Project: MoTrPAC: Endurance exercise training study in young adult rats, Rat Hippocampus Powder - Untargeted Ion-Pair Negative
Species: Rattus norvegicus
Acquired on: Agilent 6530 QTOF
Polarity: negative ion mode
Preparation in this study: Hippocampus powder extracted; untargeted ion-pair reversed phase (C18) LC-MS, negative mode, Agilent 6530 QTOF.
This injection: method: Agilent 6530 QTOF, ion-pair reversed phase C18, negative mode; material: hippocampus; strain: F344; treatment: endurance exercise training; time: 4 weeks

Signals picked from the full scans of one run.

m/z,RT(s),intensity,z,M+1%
1062.026,100,9.6e2,-,-
660.955,100,8.9e2,-,-
1166.008,100,8.9e2,-,-
644.986,101,1.3e3,-,-
542.001,101,1.0e3,-,-
243.062,102,3.4e3,-,-
111.020,105,2.3e3,-,-
491.019,105,1.1e3,-,-
194.906,106,1.3e3,-,-
573.021,106,1.0e3,-,-
148.044,107,2.6e3,-,-
117.929,107,1.7e3,-,-
375.137,107,1.6e3,-,-
230.047,108,2.9e3,-,-
319.077,108,2.8e3,-,-
477.066,108,1.4e3,-,-
559.067,108,1.3e3,-,-
488.011,108,1.2e3,-,-
222.081,108,1.2e3,-,-
388.036,108,9.9e2,-,-
395.062,108,9.8e2,-,-
233.022,109,1.5e3,-,-
646.000,109,1.4e3,-,-
585.986,109,1.1e3,-,-
470.040,110,1.6e3,-,-
982.020,110,1.5e3,-,-
306.033,110,1.1e3,-,-
577.043,110,1.1e3,-,-
563.998,110,1.1e3,-,-
464.021,110,9.4e2,-,-
570.015,110,9.0e2,-,-
141.017,111,2.1e3,-,-
59.015,111,1.2e3,-,-
552.043,111,1.1e3,-,-
568.009,112,9.9e2,-,-
216.854,113,1.9e3,-,-
143.992,113,1.2e3,-,-
558.967,113,1.1e3,-,-
299.006,114,1.4e3,-,-
562.986,116,9.4e2,-,-
556.972,117,1.9e3,-,-
539.003,117,1.7e3,-,-
656.963,118,1.2e3,-,-
397.006,120,2.3e3,-,-
217.004,120,1.7e3,-,-
480.984,120,1.4e3,-,-
321.020,120,1.3e3,-,-
374.991,120,1.1e3,-,-
474.969,120,1.1e3,-,-
414.980,120,9.3e2,-,-
609.056,120,9.0e2,-,-
451.040,121,1.8e3,-,-
479.007,121,1.4e3,-,-
754.943,121,1.2e3,-,-
561.004,121,1.1e3,-,-
545.015,121,1.1e3,-,-
234.959,122,2.5e3,-,-
293.052,122,1.7e3,-,-
463.012,122,1.6e3,-,-
736.967,122,1.3e3,-,-
498.980,122,1.2e3,-,-
220.009,122,1.2e3,-,-
554.987,122,1.0e3,-,-
718.986,122,9.6e2,-,-
135.032,123,3.7e3,-,-
572.969,123,1.6e3,-,-
598.963,123,1.4e3,-,-
538.996,123,1.2e3,-,-
533.043,123,1.1e3,-,-
315.003,123,1.1e3,-,-
416.974,123,9.6e2,-,-
640.974,124,1.2e3,-,-
660.977,124,9.4e2,-,-
463.014,125,1.7e3,-,-
638.975,125,1.2e3,-,-
491.133,130,1.8e3,-,-
662.173,130,1.3e3,-,-
580.168,130,1.3e3,-,-
409.130,131,1.9e3,-,-
530.185,131,1.8e3,1,47
383.124,131,1.5e3,-,-
250.952,131,1.4e3,-,-
497.151,131,1.3e3,-,-
415.147,131,1.2e3,-,-
562.203,131,1.2e3,-,-
783.219,131,9.1e2,-,-
180.067,132,3.7e3,-,-
480.202,132,2.2e3,-,-
568.224,132,1.6e3,-,-
486.223,132,1.6e3,-,-
536.203,132,1.6e3,-,-
509.105,132,1.0e3,-,-
420.057,132,9.2e2,-,-
333.143,133,2.2e3,-,-
683.259,133,9.9e2,-,-
573.133,134,1.2e3,-,-
1040.040,134,9.0e2,-,-
534.085,135,1.6e3,-,-
459.117,135,1.2e3,-,-
554.056,135,9.0e2,-,-
470.056,136,1.5e3,-,-
124.008,137,1.4e3,-,-
446.066,137,1.1e3,-,-
452.082,138,2.2e3,-,-
424.137,138,1.9e3,-,-
552.058,138,1.6e3,-,-
423.034,139,1.7e3,-,-
543.124,139,1.5e3,-,-
710.044,139,1.4e3,-,-
610.064,139,1.4e3,-,-
616.090,140,1.5e3,-,-
458.102,140,1.5e3,-,-
370.079,140,1.4e3,-,-
288.077,140,1.4e3,-,-
376.099,140,1.3e3,-,-
648.182,140,1.2e3,-,-
782.129,140,1.0e3,-,-
712.043,140,9.8e2,-,-
524.161,140,9.6e2,-,-
550.057,140,9.1e2,-,-
631.221,141,3.1e3,-,-
600.250,141,2.3e3,-,-
605.157,141,2.3e3,-,-
560.148,141,1.9e3,-,-
541.129,141,1.8e3,-,-
623.134,141,1.8e3,-,-
215.065,141,1.5e3,-,-
699.115,141,1.5e3,-,-
694.206,141,1.4e3,-,-
514.077,141,1.3e3,-,-
618.221,141,1.3e3,-,-
705.138,141,1.3e3,-,-
546.041,141,1.3e3,-,-
776.209,141,1.1e3,-,-
687.154,141,1.1e3,-,-
347.047,141,1.1e3,-,-
781.116,141,1.0e3,-,-
577.110,141,9.8e2,-,-
479.146,141,9.1e2,-,-
517.138,141,9.0e2,-,-
430.224,142,4.2e3,1,29
402.159,142,3.5e3,-,-
594.229,142,3.4e3,-,-
459.127,142,2.2e3,-,-
412.112,142,1.8e3,-,-
665.158,142,1.6e3,-,-
377.123,142,1.5e3,-,-
784.295,142,1.5e3,-,-
676.234,142,1.4e3,-,-
132.924,142,1.3e3,-,-
569.187,142,1.3e3,-,-
682.253,142,1.3e3,-,-
436.097,142,1.3e3,-,-
617.115,142,1.3e3,-,-
200.057,142,1.2e3,-,-
753.325,142,1.1e3,-,-
637.238,142,1.1e3,-,-
588.210,142,1.1e3,-,-
683.121,142,1.1e3,-,-
111.021,142,1.0e3,-,-
571.202,142,1.0e3,-,-
371.190,142,9.9e2,-,-
854.173,142,9.4e2,-,-
747.304,142,9.2e2,-,-
441.153,143,3.7e3,-,-
696.274,143,3.2e3,1,38
130.088,143,3.1e3,-,-
289.184,143,3.0e3,-,-
714.247,143,2.8e3,-,-
365.169,143,2.8e3,-,-
589.319,143,2.6e3,-,-
567.190,143,2.5e3,-,-
447.172,143,2.4e3,-,-
442.263,143,2.4e3,-,-
583.300,143,2.3e3,-,-
665.304,143,2.3e3,-,-
612.203,143,2.3e3,-,-
543.199,143,2.2e3,-,-
720.267,143,2.1e3,-,-
530.198,143,2.0e3,-,-
565.182,143,1.9e3,1,55
649.194,143,1.8e3,-,-
342.988,143,1.8e3,-,-
683.274,143,1.7e3,-,-
529.176,143,1.7e3,-,-
796.251,143,1.7e3,-,-
849.350,143,1.7e3,-,-
708.313,143,1.6e3,-,-
576.158,143,1.4e3,-,-
653.203,143,1.4e3,-,-
432.074,143,1.3e3,-,-
855.366,143,1.2e3,-,-
599.144,143,1.2e3,-,-
802.267,143,1.1e3,-,-
423.082,143,1.1e3,-,-
807.180,143,1.1e3,-,-
640.167,143,1.1e3,-,-
681.143,143,1.1e3,-,-
765.279,143,9.8e2,-,-
707.123,143,9.5e2,-,-
